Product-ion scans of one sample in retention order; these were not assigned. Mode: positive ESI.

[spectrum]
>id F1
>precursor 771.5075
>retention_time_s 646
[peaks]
771.502 999
769.486 277
768.561 49
767.517 30
757.530 44
634.878 34
608.499 30
566.889 55
521.300 31
519.293 73
498.898 84
494.284 51
493.280 182
491.258 59
430.910 73
423.275 41
362.922 65
353.273 33
335.256 38
327.230 29
309.234 37
226.950 109

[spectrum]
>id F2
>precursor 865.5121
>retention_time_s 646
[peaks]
819.496 81
799.524 227
798.521 544
797.519 999
593.275 54
592.263 41
533.252 38
520.306 34
519.286 41
519.235 44
259.073 39
237.007 32

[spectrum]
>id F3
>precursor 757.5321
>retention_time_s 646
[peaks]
757.523 999
755.577 142
755.524 179
754.522 208
753.509 121
479.299 121
461.292 115
443.275 217
406.267 168
405.262 398
369.246 200
363.253 179
352.256 111
335.258 414
315.209 123
189.137 181
178.159 123
147.118 117
135.114 113
133.097 147
123.114 147
121.096 117

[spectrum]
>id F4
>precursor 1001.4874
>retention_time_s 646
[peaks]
1001.484 109
999.695 68
957.477 89
955.457 205
865.477 81
820.485 120
814.460 69
800.542 72
799.522 192
798.518 584
797.514 999
732.365 68
629.077 68
559.283 120
552.372 86
521.301 68
519.290 143
432.200 68
362.929 120
300.895 69
299.078 68
226.949 124

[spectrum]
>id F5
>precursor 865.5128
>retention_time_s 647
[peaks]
819.502 56
800.527 40
799.528 226
798.522 472
797.518 999
593.282 40
519.294 35

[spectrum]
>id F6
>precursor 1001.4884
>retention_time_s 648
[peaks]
997.884 80
956.482 95
955.481 171
865.491 101
819.500 106
800.539 151
799.524 163
798.625 134
798.521 607
797.977 80
797.644 86
797.515 999
559.288 116
539.303 98
519.290 76
456.830 91
367.182 83
355.158 81
299.074 88
227.953 80
226.950 111
158.962 154

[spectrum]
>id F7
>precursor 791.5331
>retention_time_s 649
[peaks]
791.533 999
788.553 102
536.304 113
535.297 89
514.277 104
498.309 89
497.307 134
491.266 160
423.279 134
383.263 117
380.921 91
354.268 173
353.268 189
317.211 154
313.280 98
303.231 95
242.934 113
233.224 93
199.163 117
121.104 95
107.085 89
96.084 91

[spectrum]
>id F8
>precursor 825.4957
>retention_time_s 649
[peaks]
825.495 619
823.540 140
822.835 54
822.529 46
792.528 107
791.522 111
790.520 495
789.516 999
771.497 65
744.446 49
643.493 46
609.334 48
571.230 47
534.284 114
533.276 88
497.312 78
438.215 47
305.161 54
275.195 47
264.131 60
239.232 57
208.118 44

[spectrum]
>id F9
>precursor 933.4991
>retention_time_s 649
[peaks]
931.757 62
931.662 80
931.419 83
930.637 84
883.690 72
799.518 129
798.523 471
797.521 999
796.578 65
795.499 107
608.441 72
607.243 67
565.342 68
545.311 64
487.386 62
388.180 65
381.243 65
320.858 70
301.173 112
226.952 99
185.007 62
109.969 90

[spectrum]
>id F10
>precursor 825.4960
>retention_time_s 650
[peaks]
825.492 999
823.534 79
822.507 46
821.611 33
821.542 49
792.527 57
791.515 141
790.519 419
790.170 31
789.515 891
789.411 30
756.603 34
589.468 43
544.297 30
535.300 33
534.278 58
533.272 104
498.315 29
497.315 45
477.246 52
227.953 32
226.948 35

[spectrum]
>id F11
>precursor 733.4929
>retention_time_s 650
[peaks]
733.487 999
729.451 56
671.396 53
666.438 65
519.280 63
505.279 60
494.572 64
483.329 53
480.236 57
472.824 56
470.284 70
469.276 211
456.267 61
455.260 109
447.293 87
430.910 107
362.935 60
282.281 52
226.949 96
201.081 59
158.962 59
109.031 59

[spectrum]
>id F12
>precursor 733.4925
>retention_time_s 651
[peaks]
733.483 999
730.640 25
710.156 34
666.415 35
653.347 24
519.296 28
506.282 24
505.277 88
498.896 35
495.565 29
494.564 33
471.297 41
470.279 62
469.273 249
455.266 27
397.277 24
362.932 28
322.246 24
285.238 37
242.920 27
226.952 36
198.186 25

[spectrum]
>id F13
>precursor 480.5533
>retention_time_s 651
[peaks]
480.546 999
478.395 58
478.243 56
442.301 56
441.292 108
254.289 71
229.282 58
190.899 76

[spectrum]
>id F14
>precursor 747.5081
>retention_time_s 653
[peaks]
747.498 999
745.831 28
745.485 428
736.620 30
711.394 23
710.388 25
709.388 30
678.461 35
661.568 23
593.788 24
587.546 29
586.541 28
569.549 34
563.471 31
496.290 23
492.270 23
491.257 61
404.906 24
396.238 29
362.937 25
333.302 30
119.082 24

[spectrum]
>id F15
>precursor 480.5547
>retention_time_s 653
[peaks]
480.547 999
478.221 60
477.398 54
477.281 69
465.510 57
464.519 50
442.299 122
441.294 164
440.294 58
419.264 49
413.291 61
400.122 61
315.159 54
270.311 46
256.296 54
255.286 56

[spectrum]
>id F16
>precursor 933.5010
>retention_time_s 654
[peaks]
931.721 32
931.668 46
800.529 42
799.521 132
798.521 541
797.516 999
520.292 58
519.292 370

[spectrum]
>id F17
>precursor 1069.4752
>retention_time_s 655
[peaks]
1067.602 87
1066.881 87
1030.396 78
1024.464 140
1023.459 171
907.522 86
841.439 91
820.513 99
819.495 161
800.539 138
799.517 204
798.522 330
797.520 999
791.473 84
561.296 99
559.286 99
533.402 80
524.813 113
521.290 120
520.301 76
519.293 113
228.196 95

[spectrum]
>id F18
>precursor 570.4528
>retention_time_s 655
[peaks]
570.450 999
568.470 101
568.426 106
567.898 62
567.357 62
561.772 56
546.020 62
528.307 58
516.416 58
513.012 67
490.764 70
385.379 55
318.238 69
312.322 72
292.182 62
276.147 67
264.278 89
248.147 55
226.945 115
197.131 56
180.062 55
168.091 59

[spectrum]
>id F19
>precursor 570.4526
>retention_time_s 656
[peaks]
570.447 999
568.547 43
568.386 46
555.496 51
553.528 44
545.861 45
502.463 49
487.356 46
364.934 44
362.929 45
346.249 48
301.188 57
296.941 45
294.928 46
272.268 46
226.955 50
165.121 50

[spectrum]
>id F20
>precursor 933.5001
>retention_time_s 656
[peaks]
931.691 55
931.638 54
800.525 36
799.520 99
798.520 527
797.516 999
523.304 31
521.291 34
520.296 73
519.286 261
437.800 33
430.917 47
430.307 32
260.808 40

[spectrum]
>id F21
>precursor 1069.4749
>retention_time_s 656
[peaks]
1024.465 92
1023.462 207
888.477 89
887.487 87
820.509 144
819.488 181
800.530 85
799.507 163
798.519 525
797.515 999
777.491 74
560.303 80
559.281 268
541.269 76
534.123 80
520.295 122
520.190 102
498.189 72
461.410 81
448.867 72
255.108 81
226.949 70

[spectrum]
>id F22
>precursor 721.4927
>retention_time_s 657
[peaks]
721.487 999
719.819 82
719.535 50
719.464 111
718.825 68
718.539 83
718.487 77
685.435 126
659.585 58
515.883 49
497.285 48
496.284 105
495.295 144
468.265 133
467.264 337
419.274 51
312.259 58
301.182 55
257.210 47
209.190 83
199.107 50
115.075 55

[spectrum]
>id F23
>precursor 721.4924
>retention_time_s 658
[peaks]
721.487 999
719.815 19
718.818 59
718.490 21
685.438 22
496.302 25
495.291 64
468.266 44
467.261 101
467.106 15
442.258 22
441.247 33
362.924 16
311.255 15
283.224 21
257.211 18
226.946 27
209.190 17
203.052 22
184.187 15
162.891 16
158.962 14

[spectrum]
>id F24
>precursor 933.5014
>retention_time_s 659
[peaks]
931.656 147
909.012 77
799.524 83
798.517 858
797.517 999
721.564 81
657.349 93
599.273 74
559.292 74
547.331 74
520.337 77
520.302 111
519.287 263
463.333 76
456.839 118
356.299 89
320.960 74
320.871 99
270.331 81
226.954 128
208.112 79
155.988 79

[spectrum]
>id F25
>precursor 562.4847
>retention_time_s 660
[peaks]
562.480 999
560.554 30
560.464 153
560.380 33
559.560 29
559.376 37
558.447 18
484.256 18
446.838 18
430.912 42
373.309 21
362.927 46
350.421 19
335.261 24
333.242 16
298.319 19
292.265 17
285.238 32
257.151 18
226.954 46
158.963 32
91.049 18

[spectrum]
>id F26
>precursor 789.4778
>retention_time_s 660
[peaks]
787.549 115
743.454 146
723.488 194
722.490 390
721.591 96
721.486 999
703.300 127
636.412 140
613.499 102
521.872 94
521.310 102
497.310 138
495.289 181
441.243 123
426.374 108
335.258 144
333.238 100
292.197 96
242.928 102
226.952 94
183.173 111
181.053 108

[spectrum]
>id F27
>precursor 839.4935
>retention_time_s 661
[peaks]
837.552 136
836.561 149
835.551 253
793.492 81
774.524 115
773.509 219
772.505 476
771.498 999
702.870 172
702.839 97
699.488 86
634.869 141
608.541 86
566.895 147
522.306 83
521.302 110
492.261 94
491.266 107
291.200 100
226.950 240
158.962 86
142.939 89

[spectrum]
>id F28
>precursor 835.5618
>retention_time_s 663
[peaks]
835.553 999
833.581 16
831.539 11
774.523 12
772.505 23
771.500 78
770.934 13
769.493 13
765.468 15
763.554 12
737.476 29
702.866 19
636.428 11
580.321 30
579.311 38
523.279 13
495.297 11
435.317 12
301.700 10
227.129 11
226.951 23
191.070 11

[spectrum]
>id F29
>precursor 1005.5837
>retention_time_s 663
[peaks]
1003.633 47
959.568 64
956.479 49
941.579 53
939.718 53
939.592 251
938.589 602
937.718 56
937.587 999
836.565 76
835.552 103
798.525 111
798.419 63
797.546 51
797.503 96
781.598 71
775.539 58
771.488 48
660.355 53
659.362 120
362.928 59
226.950 82

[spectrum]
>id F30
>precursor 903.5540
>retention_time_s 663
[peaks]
899.660 84
859.557 88
858.524 98
857.552 72
838.567 78
837.560 217
836.555 599
835.552 999
798.553 70
771.497 194
766.900 75
763.525 84
661.298 103
619.321 92
606.289 77
533.387 73
338.794 69
307.162 78
270.989 84
227.138 75
226.951 231
217.154 70

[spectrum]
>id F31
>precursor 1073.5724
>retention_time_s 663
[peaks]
1071.690 135
1070.672 71
1003.050 69
984.422 71
940.670 74
940.596 93
939.661 113
939.594 277
938.589 607
937.582 999
935.592 76
835.546 93
759.466 110
660.811 78
603.459 76
528.215 69
474.299 69
407.188 76
382.992 78
301.174 95
278.201 67
158.966 67

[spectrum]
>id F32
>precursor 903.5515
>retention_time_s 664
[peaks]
903.544 63
859.568 34
858.549 58
857.537 146
837.559 214
836.555 539
835.554 999
771.506 34
661.301 50
620.319 40
619.301 91
606.306 37
580.310 45
579.320 71
566.897 57
534.238 34
521.231 45
516.258 34
461.239 36
430.911 34
240.001 33
226.950 131

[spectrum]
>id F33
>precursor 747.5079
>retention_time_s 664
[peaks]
747.501 999
745.477 112
744.826 46
710.380 61
709.384 47
695.488 43
678.487 32
629.469 32
588.501 32
587.468 45
517.267 36
509.582 33
495.291 32
489.245 34
469.319 41
405.272 31
355.240 31
331.218 50
313.272 47
257.189 32
221.093 35
211.154 35

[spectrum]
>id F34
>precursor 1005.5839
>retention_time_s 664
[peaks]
1005.576 86
959.569 62
940.591 49
939.593 191
938.591 498
937.722 42
937.587 999
873.627 48
871.205 50
835.546 199
799.515 44
798.558 44
733.486 41
682.354 62
660.379 64
659.357 87
480.575 40
467.200 45
466.976 57
419.216 49
303.161 48
139.115 54

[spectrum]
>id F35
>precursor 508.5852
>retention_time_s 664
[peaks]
508.581 999
506.569 127
506.518 36
493.802 47
491.134 34
489.790 50
444.854 33
441.280 65
289.786 38
270.322 44
270.278 32
268.299 37
261.230 37
256.298 33
238.908 32
235.127 40
226.951 42
216.961 33
216.928 44
195.133 38
142.937 40
122.105 33

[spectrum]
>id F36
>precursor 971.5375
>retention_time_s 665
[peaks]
969.655 114
926.517 79
925.411 64
907.732 87
837.549 193
836.563 751
835.552 999
807.958 64
770.841 77
702.859 98
697.476 119
660.842 90
580.335 64
579.308 134
533.282 63
524.590 76
441.289 90
431.915 64
430.910 126
362.927 230
226.952 148
201.015 72

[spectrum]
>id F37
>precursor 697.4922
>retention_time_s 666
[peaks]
695.541 999
695.452 340
695.334 371
693.480 330
660.279 402
654.324 371
633.483 474
632.472 391
630.604 391
519.478 433
513.363 360
498.906 464
469.285 494
430.912 433
427.134 360
395.232 484
314.199 381
294.944 422
226.956 350
194.991 360
99.042 412
94.065 412

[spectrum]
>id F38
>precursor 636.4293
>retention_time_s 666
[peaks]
636.423 999
633.480 147
621.452 96
600.373 90
586.511 92
562.106 100
498.896 134
440.235 86
438.235 105
430.912 235
419.211 98
397.110 88
396.216 78
363.928 84
362.923 321
332.246 88
312.300 88
254.308 90
226.951 674
158.964 220
158.015 90
91.057 98

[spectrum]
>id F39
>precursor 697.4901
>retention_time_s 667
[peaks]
697.485 999
695.562 157
694.548 86
693.474 101
673.571 74
621.382 76
573.126 67
570.865 74
566.891 90
445.315 68
430.911 142
414.210 72
379.382 72
307.253 74
299.199 76
297.171 95
228.960 76
226.949 72
207.168 88
159.012 101
158.960 68
147.117 76

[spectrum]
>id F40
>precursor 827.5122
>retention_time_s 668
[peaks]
827.505 770
825.507 204
793.590 79
793.526 311
792.620 87
792.530 337
792.237 77
791.526 999
789.507 104
761.508 103
761.244 72
729.534 77
624.835 79
553.300 99
536.321 80
481.255 144
390.263 86
366.883 75
305.208 79
269.176 91
203.185 77
158.963 72

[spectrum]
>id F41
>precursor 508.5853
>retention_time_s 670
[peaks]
508.579 999
506.539 29
493.562 37
490.467 33
453.810 25
450.027 26
441.294 62
375.877 28
291.214 28
270.311 36
256.264 25
250.253 96
238.256 27
235.920 28
233.247 36
226.964 33
209.209 29
208.199 33
193.056 30
142.955 36
142.937 27
141.164 27

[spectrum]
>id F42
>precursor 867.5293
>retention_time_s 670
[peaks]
801.532 37
800.533 157
799.532 218
798.518 101
797.523 169
613.245 35
595.271 40
594.278 352
593.273 999
592.265 506
561.245 33
535.261 44
534.257 170
533.252 581
532.240 53
363.938 30
226.950 76

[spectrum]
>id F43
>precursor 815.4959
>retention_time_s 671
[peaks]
769.486 49
749.504 127
748.504 450
747.499 999
519.290 56
469.274 134
285.239 32

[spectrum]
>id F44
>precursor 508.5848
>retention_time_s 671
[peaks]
508.579 999
506.559 37
506.342 35
506.280 37
505.322 46
490.460 35
441.297 22
439.145 34
414.777 38
394.718 41
326.348 36
306.273 32
282.225 32
270.313 118
262.856 33
262.249 29
256.290 41
250.252 49
245.224 33
145.086 39

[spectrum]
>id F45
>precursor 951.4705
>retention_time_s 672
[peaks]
951.461 86
949.675 71
948.680 70
906.468 127
905.447 289
882.631 64
771.303 68
770.478 155
769.484 105
750.520 63
749.506 141
748.508 509
747.497 999
676.439 73
594.127 77
559.291 111
509.262 244
492.262 63
470.273 71
469.274 204
300.083 62
226.948 183

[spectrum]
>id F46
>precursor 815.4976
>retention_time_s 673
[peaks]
770.492 46
769.483 55
750.511 49
749.504 125
748.503 582
747.498 999
519.289 74
470.280 51
469.276 149

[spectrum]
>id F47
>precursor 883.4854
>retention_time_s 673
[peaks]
881.578 67
750.504 74
749.508 134
748.501 809
747.500 999
576.264 59
575.262 419
547.268 68
543.242 56
516.266 56
515.240 106
494.593 50
487.255 61
471.276 56
470.278 50
469.271 125
459.228 51
413.194 62
285.260 55
279.125 60
211.206 52
97.098 57

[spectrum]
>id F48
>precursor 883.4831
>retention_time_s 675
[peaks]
881.606 73
880.735 35
880.581 47
750.526 50
749.508 201
748.503 520
747.500 999
577.252 40
576.272 40
575.260 165
547.278 79
519.292 97
517.266 31
515.242 47
493.272 40
488.242 34
470.276 33
469.275 215
459.216 48
343.182 31
285.243 38
243.085 31

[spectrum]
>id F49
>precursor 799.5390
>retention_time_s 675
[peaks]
799.533 999
797.516 390
795.386 32
733.540 32
574.462 29
522.081 33
521.315 28
521.285 35
520.287 59
519.291 101
517.366 29
515.259 28
498.323 56
497.377 40
497.311 100
476.325 32
395.363 29
347.250 28
335.261 43
253.110 34
239.243 32
220.129 30

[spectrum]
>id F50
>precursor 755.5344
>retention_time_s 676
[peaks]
755.525 999
753.507 69
752.592 79
751.504 79
712.367 133
710.376 56
661.656 60
566.284 73
550.335 59
495.563 54
410.279 60
351.248 69
340.180 71
309.322 69
280.190 60
279.092 76
261.225 70
244.119 59
229.064 71
181.029 64
145.086 81
134.104 57

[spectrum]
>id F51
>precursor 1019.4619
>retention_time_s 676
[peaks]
1015.646 93
975.462 82
974.447 122
888.615 86
888.538 80
770.487 149
769.494 97
749.525 162
748.503 475
747.500 999
747.393 103
625.209 84
535.265 97
519.299 92
494.562 151
489.406 86
480.548 107
470.333 90
469.281 126
369.201 76
301.175 78
259.072 78

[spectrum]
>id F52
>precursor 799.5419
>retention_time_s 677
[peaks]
799.533 999
797.518 31
796.530 8
796.160 6
795.539 6
627.323 5
547.292 6
520.312 9
519.292 15
515.251 7
498.312 21
497.435 5
497.307 97
475.326 8
404.250 5
377.261 8
357.178 5
314.273 9
313.269 11
226.956 8
201.069 5
115.043 5

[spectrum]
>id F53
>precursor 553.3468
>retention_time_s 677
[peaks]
553.344 35
551.630 76
551.366 39
550.630 178
550.492 39
538.309 42
532.468 58
501.010 42
499.279 117
498.357 59
498.284 376
497.278 999
442.212 86
441.215 119
408.462 41
325.163 38
282.306 41
270.281 43
260.243 41
231.218 52
216.917 39
142.941 72

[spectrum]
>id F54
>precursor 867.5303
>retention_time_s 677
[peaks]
867.530 34
822.515 37
804.532 36
803.527 82
802.538 40
801.535 121
800.536 387
799.533 485
595.268 42
594.277 296
593.274 999
592.268 458
534.258 74
533.254 466
520.244 37
497.312 46

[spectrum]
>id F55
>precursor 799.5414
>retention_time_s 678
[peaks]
799.532 999
797.593 9
797.516 37
796.583 6
795.646 8
795.570 8
746.092 7
735.474 7
547.282 19
522.601 6
521.307 7
519.294 16
517.279 6
498.306 24
497.307 81
485.367 7
475.313 9
313.272 9
243.081 7
226.951 11
207.084 7
97.030 12

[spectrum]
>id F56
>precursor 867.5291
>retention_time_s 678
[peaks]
865.589 44
803.528 99
802.553 47
801.539 62
800.535 199
799.533 400
594.277 243
593.273 999
592.263 475
534.256 138
533.253 458
459.225 38

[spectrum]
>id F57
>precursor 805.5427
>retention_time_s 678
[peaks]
805.531 247
803.527 999
802.544 149
801.721 32
801.542 175
762.457 32
664.766 34
642.491 35
547.289 37
522.592 31
516.260 72
515.247 34
498.311 141
497.308 374
493.275 38
439.383 34
329.206 49
313.271 48
185.039 52
173.115 34
171.068 32
142.953 33

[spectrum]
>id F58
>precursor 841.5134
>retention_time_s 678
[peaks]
839.523 102
838.565 86
837.568 84
797.509 75
775.522 146
774.520 559
773.513 999
772.501 144
771.508 271
702.849 72
585.457 108
566.880 81
522.319 67
520.300 88
519.292 74
498.904 90
495.289 147
493.277 95
438.503 93
435.840 65
294.934 103
226.952 118

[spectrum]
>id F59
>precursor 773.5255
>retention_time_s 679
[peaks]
773.516 999
771.499 101
522.310 9
521.308 21
520.294 19
519.288 70
499.315 8
498.897 15
498.319 12
497.304 28
496.291 37
495.290 120
494.279 17
493.276 27
430.917 15
387.256 9
337.265 12
311.255 29
309.242 11
243.081 19
226.950 17
185.043 9

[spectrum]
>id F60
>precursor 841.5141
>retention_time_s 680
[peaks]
839.614 35
839.545 46
838.559 39
796.499 51
795.504 38
776.522 62
775.518 134
774.518 426
773.515 999
772.510 32
771.883 41
771.503 80
770.369 32
567.296 31
520.284 31
519.289 72
497.290 35
496.293 42
495.291 107
430.904 47
226.952 117
158.971 31

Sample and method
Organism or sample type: Cyanobacteria
MS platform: maXis
Preparation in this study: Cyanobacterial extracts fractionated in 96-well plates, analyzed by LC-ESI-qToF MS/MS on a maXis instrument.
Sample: method: LC-ESI-qToF MS/MS, maXis
Dataset: Cyanobacteria
